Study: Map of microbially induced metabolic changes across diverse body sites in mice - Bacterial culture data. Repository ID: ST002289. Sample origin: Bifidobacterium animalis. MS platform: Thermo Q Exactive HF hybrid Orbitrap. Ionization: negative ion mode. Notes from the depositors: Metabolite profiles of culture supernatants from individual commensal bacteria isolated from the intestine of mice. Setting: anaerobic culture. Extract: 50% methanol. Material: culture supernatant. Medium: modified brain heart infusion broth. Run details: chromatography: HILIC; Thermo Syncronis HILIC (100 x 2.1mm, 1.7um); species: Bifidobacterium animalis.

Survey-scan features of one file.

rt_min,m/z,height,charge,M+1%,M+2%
7.12,409.309,1.1e4,-,-,-
7.13,206.001,2.9e4,-,-,-
7.13,100.040,1.4e4,-,-,-
7.13,149.042,1.1e4,-,-,-
7.16,249.807,3.3e4,-,-,-
7.17,343.197,1.2e4,-,-,-
7.17,248.079,1.1e4,-,-,-
7.18,318.148,3.4e4,1,14,-
7.18,260.915,1.7e4,-,-,-
7.19,364.186,3.1e4,1,16,-
7.19,342.875,2.0e4,-,-,-
7.19,399.090,1.7e4,1,35,-
7.19,239.103,1.4e4,-,-,-
7.20,112.963,8.3e4,-,-,-
7.20,113.008,7.3e4,-,-,-
7.20,466.077,7.0e4,-,-,-
7.20,188.932,4.6e4,-,-,-
7.20,352.085,3.6e4,1,12,-
7.20,112.995,1.4e4,-,-,-
7.21,414.064,3.3e4,1,16,-
7.21,482.051,2.0e4,-,-,-
7.21,299.918,1.7e4,-,-,-
7.23,159.869,9.0e4,-,-,-
7.23,316.737,6.1e4,-,-,-
7.23,331.103,5.9e4,-,-,-
7.23,226.799,2.2e4,-,-,-
7.23,551.317,1.9e4,-,-,-
7.23,286.103,1.3e4,-,-,-
7.24,318.736,2.3e4,-,-,-
7.24,299.027,1.6e4,-,-,-
7.24,329.110,1.1e4,-,-,-
7.25,249.807,5.7e4,-,-,-
7.25,351.040,5.4e4,1,13,-
7.25,261.123,4.4e4,1,16,-
7.25,419.028,2.7e4,-,-,-
7.25,185.056,2.1e4,-,-,-
7.25,305.035,2.1e4,-,-,-
7.25,228.797,1.6e4,-,-,-
7.25,320.160,1.4e4,-,-,-
7.25,238.130,1.1e4,-,-,-
7.26,105.989,6.6e4,-,-,-
7.26,226.801,3.8e4,-,-,-
7.26,402.116,3.5e4,-,-,-
7.26,470.223,1.3e4,-,-,-
7.26,237.048,1.1e4,-,-,-
7.27,316.186,8.7e4,1,14,-
7.27,277.118,2.1e4,1,16,-
7.27,392.181,1.2e4,-,-,-
7.29,521.184,4.2e4,1,28,-
7.29,384.173,1.3e4,-,-,-
7.30,192.928,3.9e4,-,-,-
7.30,144.943,3.0e4,-,-,-
7.30,191.931,2.2e4,-,-,-
7.30,391.197,2.1e4,-,-,-
7.31,311.048,4.8e4,1,11,-
7.31,333.030,2.6e4,-,-,-
7.31,265.043,1.4e4,-,-,-
7.31,599.317,1.3e4,1,32,-
7.32,102.948,9.5e4,-,-,-
7.32,105.960,3.9e4,-,-,-
7.32,431.228,3.5e4,-,-,-
7.32,300.134,2.3e4,-,-,-
7.32,357.213,1.8e4,1,18,-
7.32,380.178,1.2e4,-,-,-
7.32,112.993,1.1e4,-,-,-
7.32,430.027,1.1e4,-,-,-
7.34,358.197,6.6e4,1,16,-
7.34,354.163,6.0e4,1,14,-
7.34,372.212,3.7e4,1,16,-
7.34,192.928,3.5e4,-,-,-
7.34,422.150,1.4e4,-,-,-
7.34,240.098,1.3e4,-,-,-
7.36,318.148,1.3e4,-,-,-
7.37,299.121,5.2e4,1,10,-
7.37,378.165,1.3e4,-,-,-
7.39,303.095,6.2e4,1,12,-
7.39,146.082,3.0e4,-,-,-
7.39,333.074,2.0e4,-,-,-
7.39,272.160,1.8e4,-,-,-
7.39,329.988,1.8e4,-,-,-
7.39,342.177,1.7e4,-,-,-
7.39,320.032,1.4e4,-,-,-
7.39,266.087,1.1e4,-,-,-
7.40,255.131,4.0e4,1,13,-
7.40,252.045,2.0e4,-,-,-
7.40,289.955,1.6e4,-,-,-
7.40,140.985,1.5e4,-,-,-
7.40,347.121,1.5e4,-,-,-
7.40,303.166,1.4e4,-,-,-
7.40,257.161,1.3e4,-,-,-
7.41,279.134,9.8e4,1,15,-
7.41,270.035,2.3e4,-,-,-
7.41,397.068,1.2e4,-,-,-
7.41,83.025,1.1e4,-,-,-
7.42,383.121,8.0e4,1,16,-
7.42,84.990,7.5e4,-,-,-
7.42,332.014,5.7e4,1,11,7
7.42,384.027,4.8e4,1,12,-
7.42,465.171,4.7e4,1,12,-
7.42,325.995,4.7e4,1,13,10
7.42,238.024,2.4e4,-,-,-
7.42,202.048,2.1e4,-,-,-
7.42,400.001,2.0e4,-,-,-
7.42,142.981,1.7e4,-,-,-
7.42,228.084,1.6e4,-,-,-
7.42,533.158,1.6e4,-,-,-
7.42,156.063,1.4e4,-,-,-
7.42,347.977,1.4e4,-,-,-
7.42,103.003,1.4e4,-,-,-
7.42,452.014,1.4e4,-,-,-
7.42,451.108,1.3e4,-,-,-
7.42,274.118,1.2e4,-,-,-
7.44,320.160,9.8e4,1,17,-
7.44,135.970,4.3e4,-,-,-
7.44,113.008,2.9e4,-,-,-
7.44,119.975,1.2e4,-,-,-
7.44,388.147,1.1e4,-,-,-
7.45,121.913,2.2e4,-,-,-
7.46,348.158,1.7e4,1,18,-
7.46,560.273,1.5e4,-,-,-
7.46,343.128,1.2e4,-,-,-
7.46,98.906,1.1e4,-,-,-
7.46,215.055,1.1e4,-,-,-
7.46,387.113,1.1e4,-,-,-
7.47,398.189,3.5e4,1,19,-
7.47,350.170,2.2e4,1,21,-
7.47,286.103,2.2e4,-,-,-
7.47,184.072,2.2e4,-,-,-
7.47,297.144,1.7e4,-,-,-
7.47,545.280,1.7e4,1,27,-
7.47,401.239,1.4e4,-,-,-
7.49,134.864,8.3e4,-,-,-
7.49,213.123,4.6e4,-,-,-
7.49,595.271,2.6e4,1,36,-
7.49,587.266,2.6e4,1,24,-
7.49,240.098,1.4e4,-,-,-
7.50,288.122,1.3e4,-,-,-
7.51,153.031,3.1e4,-,-,-
7.52,401.128,8.5e4,1,17,-
7.52,333.105,1.4e4,-,-,-
7.54,98.972,3.5e4,-,-,-
7.54,245.095,2.8e4,1,10,-
7.54,457.192,1.3e4,-,-,-
7.55,166.054,8.9e4,-,-,-
7.55,373.004,6.4e4,-,-,-
7.55,111.020,2.9e4,-,-,-
7.56,372.212,4.3e4,1,19,-
7.56,749.348,3.7e4,-,-,-
7.56,192.928,3.7e4,-,-,-
7.56,304.132,3.2e4,-,-,-
7.56,585.302,1.3e4,1,23,-
7.56,181.072,1.2e4,-,-,-
7.57,284.098,4.5e4,-,-,-
7.57,337.150,4.5e4,1,15,-
7.57,210.124,3.0e4,-,-,-
7.57,298.176,1.5e4,-,-,-
7.57,85.999,1.3e4,-,-,-
7.59,291.145,6.1e4,1,16,-
7.59,392.181,4.0e4,1,18,-
7.59,396.031,1.5e4,-,-,-
7.59,192.077,1.2e4,-,-,-
7.59,185.092,1.1e4,-,-,-
7.60,112.963,6.3e4,-,-,-
7.60,193.072,5.0e4,1,8,-
7.60,187.999,2.2e4,-,-,-
7.61,113.007,5.6e4,-,-,-
7.61,120.012,3.6e4,-,-,-
7.61,536.882,1.1e4,-,-,-
7.62,384.933,6.3e4,1,7,-
7.62,452.921,3.7e4,-,-,-
7.62,561.276,3.4e4,-,-,-
7.62,278.074,2.6e4,-,-,-
7.62,520.908,1.9e4,-,-,-
7.62,429.233,1.8e4,-,-,-
7.62,468.894,1.5e4,-,-,-
7.62,409.244,1.4e4,1,20,-
7.64,265.118,1.0e5,1,13,-
7.64,333.105,1.3e4,-,-,-
7.65,112.963,6.3e4,-,-,-
7.65,113.007,3.5e4,-,-,-
7.65,240.098,2.3e4,1,12,-
7.65,112.977,1.3e4,-,-,-
7.65,591.237,1.2e4,-,-,-
7.65,611.265,1.2e4,1,26,-
7.65,112.975,1.2e4,-,-,-
7.65,340.147,1.2e4,-,-,-
7.65,112.995,1.1e4,-,-,-
7.65,588.895,1.1e4,-,-,-
7.66,523.250,8.8e4,1,27,-
7.66,516.247,8.6e4,1,22,4
7.66,272.160,8.1e4,1,10,-
7.66,628.261,4.1e4,1,32,-
7.66,184.072,2.8e4,1,9,-
7.66,470.223,1.3e4,1,28,-
7.66,181.976,1.2e4,-,-,-
7.66,584.235,1.2e4,-,-,-
7.66,343.197,1.2e4,-,-,-
7.66,378.165,1.1e4,-,-,-
7.68,257.077,7.5e4,1,13,-
7.68,114.055,4.1e4,-,-,-
7.68,182.043,3.4e4,-,-,-
7.68,554.231,3.2e4,-,-,-
7.68,586.285,2.2e4,1,35,-
7.68,350.170,1.3e4,-,-,-
7.68,225.060,1.2e4,-,-,-
7.69,400.907,2.0e4,3,114,-
7.69,745.321,1.3e4,1,31,-
7.69,621.215,1.2e4,1,41,-
7.69,112.993,1.1e4,-,-,-
7.70,302.171,3.6e4,1,14,-
7.70,629.328,1.3e4,1,30,-
7.71,553.228,9.4e4,-,-,-
7.71,226.130,4.7e4,-,-,-
7.71,657.323,3.8e4,-,-,-
7.71,357.213,3.4e4,1,17,-
7.71,387.223,1.6e4,1,19,-
7.73,274.118,5.7e4,1,13,-
7.73,344.181,4.8e4,1,17,-
7.73,401.128,4.4e4,1,16,-
7.73,323.082,4.4e4,1,10,-
7.73,157.870,2.4e4,-,-,-
7.73,397.205,2.0e4,-,-,-
7.73,447.223,2.0e4,1,24,-
7.73,391.069,1.7e4,-,-,-
7.73,371.228,1.6e4,1,15,-
7.73,271.069,1.5e4,-,-,-
7.73,188.105,1.4e4,-,-,-
7.73,143.118,1.3e4,-,-,-
7.74,156.077,6.6e4,1,8,-
7.74,415.197,1.1e4,1,34,-
7.75,215.066,8.9e4,1,8,-
7.75,284.160,7.0e4,1,14,-
7.75,359.132,1.6e4,-,-,-
7.75,658.326,1.5e4,1,21,-
7.75,283.053,1.2e4,-,-,-
7.76,289.079,6.2e4,1,14,-
7.76,461.271,5.5e4,1,21,-
7.76,113.008,4.6e4,-,-,-
7.76,312.116,4.2e4,-,-,-
7.76,470.187,4.1e4,1,19,-
7.76,588.196,3.9e4,1,22,-
7.76,328.186,3.1e4,1,20,-
7.76,353.092,2.8e4,-,-,-
7.76,237.098,2.3e4,-,-,-
7.76,193.072,2.2e4,-,-,-
7.76,618.258,1.3e4,1,36,-
7.76,159.869,1.2e4,-,-,-
7.78,243.061,5.8e4,1,8,-
7.78,309.132,4.3e4,1,12,32
7.78,228.098,4.2e4,-,-,-
7.78,363.187,3.2e4,1,16,-
7.78,358.172,3.0e4,1,19,-
7.78,505.297,2.9e4,-,-,-
7.78,332.138,2.7e4,-,-,-
7.78,401.067,2.6e4,-,-,-
7.78,243.145,2.5e4,-,-,-
7.78,491.281,2.4e4,1,17,-
7.78,367.108,2.0e4,-,-,-
7.78,523.213,1.9e4,1,21,-
7.78,482.296,1.3e4,-,-,-
7.78,470.260,1.1e4,-,-,-
7.78,301.079,1.1e4,-,-,-
7.78,336.155,1.1e4,-,-,-
7.79,277.118,1.1e5,1,16,-
7.79,511.286,1.3e4,-,-,-
7.79,345.105,1.3e4,-,-,-
7.79,376.153,1.1e4,-,-,-
7.80,258.145,1.0e5,1,12,-
7.80,363.177,9.2e4,1,13,-
7.80,358.197,8.1e4,1,14,-
7.80,272.160,3.7e4,-,-,-
7.80,409.182,3.2e4,1,19,-
7.80,249.807,1.8e4,-,-,-
7.80,408.176,1.7e4,-,-,-
7.80,380.181,1.2e4,-,-,-
7.81,383.228,2.7e4,-,-,-
7.81,615.312,2.3e4,1,30,-
7.81,319.089,2.0e4,1,18,-
7.81,511.215,2.0e4,1,28,-
7.81,373.207,1.6e4,1,23,-
7.83,112.963,3.6e4,-,-,-
7.83,304.129,2.1e4,1,22,-
7.84,278.113,4.4e4,-,-,-
7.84,357.213,2.8e4,1,14,-
7.84,173.092,2.7e4,-,-,-
7.84,366.163,2.3e4,-,-,-
7.84,215.103,1.8e4,-,-,-
7.85,287.067,9.9e4,1,9,-
7.85,323.082,4.9e4,1,10,-
7.85,143.118,2.5e4,-,-,-
7.85,159.869,2.4e4,-,-,-
7.85,271.069,2.4e4,-,-,-
7.85,384.173,2.2e4,-,-,-
7.85,188.105,1.9e4,-,-,-
7.85,358.124,1.7e4,-,-,-
7.85,397.205,1.6e4,-,-,-
7.85,563.174,1.5e4,-,-,-
7.85,391.069,1.2e4,-,-,-
7.88,260.103,1.5e4,-,-,-
7.88,540.229,1.1e4,-,-,-
7.89,178.880,7.3e4,-,-,-
7.89,279.097,5.4e4,1,11,-
7.89,180.878,3.1e4,-,-,-
7.90,157.870,9.3e4,-,-,-
7.90,224.802,8.7e4,-,-,-
7.90,247.809,5.6e4,-,-,-
7.90,249.807,2.6e4,-,-,-
7.90,415.218,2.2e4,1,16,-
7.90,336.155,1.8e4,1,16,-
7.90,277.118,1.4e4,-,-,-
7.90,228.798,1.2e4,-,-,-
7.90,123.911,1.1e4,-,-,-
7.92,643.310,6.7e4,1,32,-
7.92,281.110,5.7e4,-,-,-
7.92,121.913,2.6e4,-,-,-
7.92,316.132,2.0e4,-,-,-
7.92,315.166,1.7e4,-,-,-
7.92,531.258,1.3e4,-,-,-
7.92,329.181,1.2e4,-,-,-
7.92,439.218,1.1e4,1,21,-
7.93,226.801,3.1e4,-,-,-
7.93,316.113,2.9e4,1,13,-
7.93,356.181,2.4e4,1,20,-
7.93,486.255,2.3e4,-,-,-
7.93,292.129,2.0e4,-,-,-
7.93,317.077,1.9e4,-,-,-
7.94,512.270,8.0e4,1,24,-
7.94,306.093,4.6e4,1,13,-
7.94,159.869,4.1e4,-,-,-
7.94,324.080,3.7e4,1,12,-
7.94,226.799,1.8e4,-,-,-
7.94,327.129,1.4e4,-,-,-
7.94,273.087,1.4e4,-,-,-
7.95,134.864,7.8e4,-,-,-
7.95,136.862,3.4e4,-,-,-
7.95,343.197,2.8e4,-,-,-
7.95,346.142,2.0e4,-,-,-
7.95,644.339,1.9e4,-,-,-
7.95,408.176,1.8e4,-,-,-
7.95,421.207,1.6e4,-,-,-
7.95,98.906,1.4e4,-,-,-
7.95,444.244,1.2e4,-,-,-
7.95,348.157,1.2e4,-,-,-
7.97,270.145,5.4e4,1,13,-
7.97,134.865,5.3e4,-,-,-
7.97,715.276,1.3e4,-,-,-
7.97,326.132,1.3e4,-,-,-
7.97,370.158,1.1e4,-,-,-
7.98,400.218,7.6e4,1,17,-
7.98,206.102,5.2e4,1,8,-
7.98,260.103,3.7e4,-,-,-
7.98,320.127,3.0e4,-,-,-
7.98,319.090,2.3e4,-,-,-
7.98,146.082,1.4e4,-,-,-
7.98,696.391,1.3e4,1,28,-
7.98,576.232,1.3e4,-,-,-
7.99,242.077,7.8e4,1,8,-
7.99,626.313,5.1e4,-,-,-
7.99,314.171,4.5e4,1,13,-
7.99,468.280,3.8e4,1,27,-
7.99,378.176,3.7e4,-,-,-
7.99,544.242,3.3e4,1,23,28
7.99,212.114,1.9e4,-,-,-
7.99,313.100,1.3e4,-,-,-
7.99,479.212,1.2e4,-,-,-
8.00,687.417,8.8e4,1,32,7
8.00,602.281,7.8e4,1,33,5
8.00,344.181,4.9e4,1,13,-
8.00,314.132,3.7e4,-,-,-
8.00,400.168,2.8e4,-,-,-
8.00,322.139,2.2e4,1,18,-
8.00,129.103,2.2e4,-,-,-
8.00,292.139,1.6e4,-,-,-
8.00,313.114,1.6e4,-,-,-
8.00,324.166,1.3e4,-,-,-
8.02,672.234,2.3e4,-,-,-
8.02,413.239,1.9e4,1,19,-
8.02,408.080,1.7e4,-,-,-
8.02,364.150,1.1e4,-,-,-
8.03,358.158,4.9e4,1,14,-
8.03,230.063,4.3e4,-,-,-
8.03,284.160,3.0e4,-,-,-
8.03,113.007,2.4e4,-,-,-
8.03,254.025,2.3e4,-,-,-
8.03,219.123,1.9e4,-,-,-
8.03,386.119,1.7e4,-,-,-
8.03,515.207,1.6e4,-,-,-
8.03,218.115,1.6e4,-,-,-
8.03,202.011,1.5e4,-,-,-
8.03,158.043,1.5e4,-,-,-
8.03,225.048,1.4e4,-,-,-
8.03,355.197,1.4e4,-,-,-
8.03,155.118,1.1e4,-,-,-
8.04,230.113,9.1e4,-,-,-
8.04,341.107,8.9e4,1,15,-
8.04,223.083,8.2e4,1,8,-
8.04,343.197,7.9e4,1,17,-
8.04,559.233,7.3e4,1,29,-
8.04,431.138,6.1e4,1,17,-
8.04,630.296,6.0e4,-,-,-
